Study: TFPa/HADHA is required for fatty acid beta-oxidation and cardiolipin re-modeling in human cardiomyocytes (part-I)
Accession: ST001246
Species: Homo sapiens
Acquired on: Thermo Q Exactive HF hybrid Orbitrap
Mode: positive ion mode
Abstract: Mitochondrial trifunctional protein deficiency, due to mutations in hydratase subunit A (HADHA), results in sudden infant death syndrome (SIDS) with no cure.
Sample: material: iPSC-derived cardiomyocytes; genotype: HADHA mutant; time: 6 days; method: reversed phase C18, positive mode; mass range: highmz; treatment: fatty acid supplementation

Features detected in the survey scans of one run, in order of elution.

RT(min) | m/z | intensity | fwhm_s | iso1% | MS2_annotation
5.36 | 1890.9082 | 6.2e5 | 2 | - |
5.36 | 1625.1578 | 1.2e6 | 4 | 106 |
5.37 | 1536.1332 | 8.5e6 | 4 | - |
5.37 | 1542.1433 | 4.8e6 | 5 | 96 |
5.37 | 1539.1437 | 1.7e6 | 4 | 43 |
5.37 | 1517.2053 | 6.4e5 | 2 | - |
5.38 | 1520.1640 | 8.9e8 | 5 | 93 |
5.38 | 1520.3949 | 5.3e6 | 5 | 83 |
5.38 | 1460.1047 | 4.8e6 | 4 | 83 |
5.38 | 1521.9870 | 1.9e6 | 4 | - |
5.38 | 1554.1832 | 1.5e6 | 3 | - |
5.38 | 1522.3483 | 1.4e6 | 5 | - |
5.38 | 1532.6498 | 1.2e6 | 4 | - |
5.38 | 1910.9309 | 1.0e6 | 4 | 147 |
5.38 | 1522.9383 | 9.9e5 | 3 | - |
5.38 | 1899.9473 | 8.5e5 | 4 | 189 |
5.38 | 1920.4260 | 7.0e5 | 4 | - |
5.38 | 1547.6288 | 6.0e5 | 3 | 83 |
5.38 | 1895.9377 | 5.5e5 | 3 | 84 |
5.38 | 1913.4438 | 5.2e5 | 3 | - |
5.38 | 1923.4336 | 4.9e5 | 5 | 95 |
5.39 | 1519.8673 | 2.0e6 | 4 | 103 |
5.39 | 1520.5271 | 9.6e5 | 4 | 215 |
5.39 | 1919.9263 | 9.3e5 | 3 | 50 |
5.40 | 1520.4607 | 1.8e6 | 4 | - |
5.41 | 1550.1315 | 4.7e7 | 4 | 92 |
5.41 | 1519.9333 | 6.0e6 | 5 | 91 |
5.41 | 1519.9815 | 4.6e6 | 5 | 80 |
5.41 | 1526.1829 | 2.1e6 | 4 | - |
5.41 | 1531.6524 | 1.5e6 | 4 | - |
5.41 | 1929.9191 | 1.3e6 | 3 | 171 |
5.41 | 1477.1011 | 1.0e6 | 5 | - |
5.41 | 1912.9408 | 9.8e5 | 4 | - |
5.41 | 1914.9402 | 7.8e5 | 3 | 163 |
5.41 | 1520.7358 | 6.9e5 | 3 | - |
5.41 | 1522.9857 | 6.5e5 | 3 | - |
5.41 | 1910.4140 | 5.9e5 | 4 | - |
5.43 | 1570.1772 | 7.7e7 | 3 | 99 |
5.43 | 1553.1422 | 8.3e6 | 4 | - |
5.43 | 1580.1041 | 8.0e6 | 4 | 111 |
5.43 | 1502.1127 | 3.7e6 | 3 | 90 |
5.43 | 1558.1920 | 1.4e6 | 3 | - |
5.43 | 1515.1395 | 8.4e5 | 5 | - |
5.43 | 1532.1814 | 8.1e5 | 2 | - |
5.43 | 1932.9285 | 6.7e5 | 3 | - |
5.43 | 1489.1279 | 6.7e5 | 3 | - |
5.43 | 1942.9241 | 6.2e5 | 3 | 133 |
5.43 | 1923.9254 | 5.1e5 | 5 | - |
5.44 | 1546.1781 | 1.7e8 | 2 | 95 |
5.44 | 1541.0974 | 4.9e6 | 3 | - |
5.44 | 1600.1446 | 4.6e6 | 3 | 90 |
5.44 | 1529.1344 | 4.0e6 | 8 | - |
5.44 | 1533.0932 | 1.6e6 | 3 | 94 |
5.44 | 1547.4085 | 1.5e6 | 3 | - |
5.44 | 1954.9268 | 6.9e5 | 2 | 133 |
5.44 | 1588.1558 | 6.7e5 | 6 | - |
5.44 | 1949.9269 | 6.3e5 | 2 | - |
5.44 | 1606.1182 | 6.0e5 | 5 | 69 |
5.44 | 1592.1518 | 5.7e5 | 3 | 135 |
5.44 | 1959.4136 | 5.7e5 | 2 | - |
5.44 | 1968.4381 | 5.2e5 | 5 | 145 |
5.44 | 1952.4239 | 4.7e5 | 4 | - |
5.45 | 1561.1366 | 3.3e6 | 4 | 85 |
5.45 | 1568.1631 | 1.3e6 | 6 | 119 |
5.45 | 1532.0781 | 8.8e5 | 4 | - |
5.45 | 1548.2894 | 8.6e5 | 2 | - |
5.45 | 1516.0911 | 8.3e5 | 3 | 97 |
5.45 | 1498.1200 | 5.3e5 | 6 | - |
5.45 | 1959.9291 | 5.2e5 | 3 | - |
5.45 | 1971.4401 | 4.7e5 | 3 | - |
5.46 | 1596.1929 | 6.6e7 | 4 | 106 |
5.46 | 1576.1468 | 1.3e7 | 4 | 91 |
5.46 | 1537.1406 | 1.1e7 | 5 | 89 |
5.46 | 1620.1930 | 8.5e6 | 3 | 99 |
5.46 | 1557.1956 | 1.7e6 | 3 | - |
5.46 | 1597.3810 | 1.1e6 | 2 | - |
5.46 | 1597.3073 | 8.1e5 | 4 | - |
5.46 | 1501.0777 | 6.3e5 | 5 | - |
5.46 | 1597.4329 | 5.6e5 | 3 | - |
5.46 | 1572.1928 | 1.4e8 | 5 | 91 |
5.46 | 1646.2071 | 1.8e6 | 4 | 113 |
5.46 | 1572.4238 | 1.2e6 | 4 | 97 |
5.46 | 1627.1607 | 7.8e5 | 6 | - |
5.46 | 1584.1978 | 6.0e5 | 5 | - |
5.46 | 1969.9470 | 5.4e5 | 5 | - |
5.46 | 1981.9394 | 4.6e5 | 3 | 55 |
5.47 | 1618.1746 | 8.3e5 | 3 | 73 |
5.48 | 1594.1764 | 2.3e6 | 5 | 98 |
5.49 | 1536.1337 | 8.1e6 | 5 | - |
5.49 | 1580.1684 | 3.4e6 | 3 | 73 |
5.49 | 1524.1344 | 2.0e6 | 3 | 92 |
5.49 | 1540.0822 | 1.5e6 | 8 | - |
5.49 | 1604.1718 | 1.2e6 | 5 | 86 |
5.49 | 1564.1607 | 1.2e6 | 6 | - |
5.49 | 1583.2009 | 1.1e6 | 4 | - |
5.49 | 1519.2079 | 9.9e5 | 4 | - |
5.49 | 1649.2265 | 8.5e5 | 5 | 32 |
5.49 | 1499.1202 | 5.8e5 | 5 | - |
5.49 | 1567.1097 | 5.3e5 | 6 | - |
5.49 | 1960.4187 | 4.5e5 | 4 | 72 |
5.50 | 1534.1865 | 2.0e6 | 3 | 107 |
5.51 | 1555.1547 | 9.5e6 | 5 | 52 |
5.51 | 1558.0958 | 2.9e6 | 4 | 108 |
5.51 | 1518.0863 | 1.4e6 | 4 | 90 |
5.51 | 1584.0994 | 1.0e6 | 5 | 99 |
5.54 | 1517.0936 | 4.7e5 | 5 | - |
5.55 | 1582.1994 | 2.0e6 | 7 | - |
5.55 | 1468.0701 | 4.7e5 | 4 | 102 |
5.56 | 1504.1339 | 1.2e7 | 3 | 94 |
5.56 | 1436.0662 | 5.2e6 | 4 | 96 |
5.56 | 1600.2190 | 4.2e6 | 4 | 39 |
5.56 | 1478.1173 | 3.0e6 | 4 | 93 |
5.56 | 1526.1160 | 2.3e6 | 3 | 94 |
5.56 | 1283.8201 | 1.5e6 | 5 | 72 |
5.56 | 1444.0734 | 1.4e6 | 4 | 88 |
5.56 | 1458.0527 | 1.1e6 | 3 | 74 |
5.56 | 1606.2203 | 9.9e5 | 3 | - |
5.56 | 1560.1933 | 9.5e5 | 3 | 102 |
5.56 | 1500.1016 | 6.0e5 | 4 | 87 |
5.56 | 1608.2234 | 5.8e5 | 4 | - |
5.56 | 1515.1456 | 5.3e5 | 4 | - |
5.58 | 1305.8013 | 1.6e6 | 4 | 67 |
5.58 | 1576.1264 | 1.2e6 | 3 | - |
5.58 | 1532.1557 | 1.2e6 | 6 | - |
5.58 | 1331.8175 | 9.1e5 | 3 | 65 |
5.58 | 1456.0751 | 6.5e5 | 4 | 101 |
5.59 | 1309.8356 | 7.3e5 | 5 | 73 |
5.60 | 1486.0900 | 1.3e7 | 3 | 93 |
5.61 | 1554.1464 | 1.1e7 | 4 | 94 |
5.61 | 1506.0798 | 2.1e6 | 3 | 96 |
5.61 | 1608.1113 | 5.9e5 | 4 | 92 |
5.61 | 1545.0981 | 5.4e5 | 4 | - |
5.61 | 1437.1391 | 5.4e5 | 2 | 43 |
5.62 | 1580.1642 | 5.2e6 | 3 | 88 |
5.62 | 1528.1320 | 4.5e6 | 4 | 99 |
5.62 | 1462.0879 | 2.4e6 | 4 | 88 |
5.62 | 1542.1447 | 9.2e5 | 5 | 85 |
5.62 | 1482.0874 | 7.7e5 | 3 | 108 |
5.62 | 1536.1001 | 9.2e7 | 3 | 94 |
5.62 | 1512.1014 | 5.7e7 | 3 | 96 |
5.62 | 1488.0996 | 1.3e7 | 5 | 74 |
5.62 | 1562.1149 | 1.2e7 | 3 | 88 |
5.62 | 1558.0847 | 8.6e6 | 3 | 102 |
5.62 | 1520.1011 | 5.4e6 | 3 | 88 |
5.62 | 1534.0877 | 4.9e6 | 4 | 95 |
5.62 | 1494.0871 | 4.3e6 | 3 | 93 |
5.62 | 1584.1115 | 3.1e6 | 4 | 93 |
5.62 | 1470.0881 | 1.8e6 | 5 | 82 |
5.62 | 1533.0987 | 1.1e6 | 2 | - |
5.62 | 1930.3611 | 9.3e5 | 3 | 118 |
5.62 | 1498.1139 | 8.5e5 | 6 | 46 |
5.62 | 1536.3253 | 8.4e5 | 3 | 91 |
5.62 | 1942.8654 | 8.1e5 | 3 | 71 |
5.62 | 1589.1610 | 7.8e5 | 3 | - |
5.62 | 1942.3619 | 7.4e5 | 3 | 90 |
5.62 | 1512.3218 | 4.5e5 | 2 | 110 |
5.65 | 1610.1289 | 7.7e5 | 5 | 85 |
5.65 | 1588.1360 | 7.3e5 | 3 | 86 |
5.65 | 1335.8511 | 5.2e5 | 4 | 89 |
5.65 | 1685.1572 | 5.0e5 | 3 | 99 |
5.66 | 1357.8332 | 6.9e5 | 4 | 72 |
5.67 | 1507.1881 | 4.8e5 | 6 | - |
5.69 | 1464.1727 | 2.6e6 | 4 | 86 |
5.69 | 1519.1806 | 4.7e5 | 4 | - |
5.70 | 1556.1924 | 4.3e6 | 4 | 97 |
5.70 | 1514.1751 | 1.5e6 | 3 | 101 |
5.70 | 1440.1741 | 1.1e6 | 4 | 99 |
5.70 | 1285.8119 | 1.1e6 | 4 | 77 |
5.71 | 1532.2012 | 4.4e6 | 4 | 95 |
5.71 | 1263.8302 | 4.2e6 | 4 | 74 | C65H119N2O21+
5.71 | 1491.1915 | 2.1e6 | 3 | - |
5.71 | 1606.2154 | 2.0e6 | 4 | 100 |
5.71 | 1237.8143 | 1.4e6 | 5 | 64 | C63H117N2O21+
5.71 | 1546.1503 | 1.2e6 | 5 | 93 |
5.71 | 1586.2228 | 9.1e5 | 8 | 96 |
5.71 | 1513.1381 | 8.2e5 | 5 | - |
5.71 | 1494.1869 | 7.9e5 | 2 | 69 |
5.71 | 1542.1067 | 5.8e5 | 6 | 105 |
5.71 | 1518.0956 | 5.1e5 | 5 | 85 |
5.72 | 1496.1103 | 3.6e6 | 5 | 85 |
5.72 | 1466.1875 | 2.0e6 | 5 | 82 |
5.72 | 1526.1574 | 7.8e5 | 7 | 96 |
5.72 | 1446.1277 | 7.0e5 | 4 | 85 |
5.73 | 1624.2255 | 4.8e6 | 5 | 109 |
5.73 | 1470.0918 | 1.5e6 | 4 | 91 |
5.73 | 1589.1733 | 1.1e6 | 5 | - |
5.73 | 1542.2071 | 8.0e5 | 5 | - |
5.73 | 1494.0988 | 4.8e5 | 5 | 88 |
5.74 | 1564.1683 | 7.2e6 | 5 | 100 |
5.74 | 1478.0945 | 5.2e6 | 4 | 90 |
5.74 | 1538.1533 | 4.0e6 | 4 | 102 |
5.74 | 1582.2156 | 2.6e6 | 5 | 95 |
5.74 | 1452.0784 | 1.3e6 | 4 | 87 |
5.74 | 1528.1017 | 1.2e6 | 4 | 86 |
5.74 | 1573.1980 | 8.1e5 | 6 | 54 |
5.74 | 1502.0805 | 6.1e5 | 4 | 91 |
5.74 | 1520.2022 | 5.0e5 | 5 | 96 |
5.75 | 1558.2150 | 9.6e6 | 5 | 96 |
5.75 | 1498.1592 | 6.8e6 | 4 | 89 |
5.75 | 1504.1090 | 5.3e6 | 6 | 96 |
